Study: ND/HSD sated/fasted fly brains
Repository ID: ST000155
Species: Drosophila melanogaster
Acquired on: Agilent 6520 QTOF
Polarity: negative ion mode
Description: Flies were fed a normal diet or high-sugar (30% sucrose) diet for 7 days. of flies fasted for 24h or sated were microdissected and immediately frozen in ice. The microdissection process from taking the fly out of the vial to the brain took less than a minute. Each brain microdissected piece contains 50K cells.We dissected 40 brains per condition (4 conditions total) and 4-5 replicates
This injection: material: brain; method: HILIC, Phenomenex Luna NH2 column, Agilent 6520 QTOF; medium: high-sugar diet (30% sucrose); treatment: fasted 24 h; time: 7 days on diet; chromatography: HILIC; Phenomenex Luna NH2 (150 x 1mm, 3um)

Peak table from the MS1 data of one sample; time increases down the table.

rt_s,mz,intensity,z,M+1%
158,832.590,8.4e2,-,-
159,230.092,1.6e3,-,-
159,401.299,1.3e3,-,-
159,217.100,1.1e3,-,-
159,695.462,8.3e2,-,-
159,786.533,6.9e2,-,-
160,151.040,1.3e3,-,-
160,550.315,8.4e2,-,-
160,652.605,7.0e2,-,-
161,504.307,2.0e3,-,-
161,584.356,2.0e3,1,43
161,623.573,1.7e3,-,-
161,478.292,1.7e3,-,-
161,480.307,1.5e3,-,-
161,506.322,1.4e3,1,39
161,616.324,1.4e3,1,58
162,409.237,1.9e3,1,41
162,590.311,1.5e3,-,-
162,530.297,1.3e3,-,-
162,455.217,1.2e3,-,-
162,589.300,8.1e2,-,-
162,429.200,8.0e2,-,-
162,459.251,7.6e2,-,-
162,241.218,6.9e2,-,-
163,528.290,1.9e3,-,-
163,386.816,6.5e2,-,-
164,193.063,9.5e2,-,-
165,354.851,6.4e2,-,-
166,192.900,7.9e2,-,-
167,651.603,1.5e3,-,-
167,784.496,1.2e3,1,72
167,194.078,7.2e2,-,-
168,176.927,8.9e2,-,-
168,212.078,7.0e2,-,-
170,826.520,1.3e3,1,48
170,810.533,1.1e3,1,53
170,292.888,6.9e2,-,-
171,466.331,8.3e2,-,-
171,804.486,8.3e2,1,60
172,959.617,7.4e2,1,68
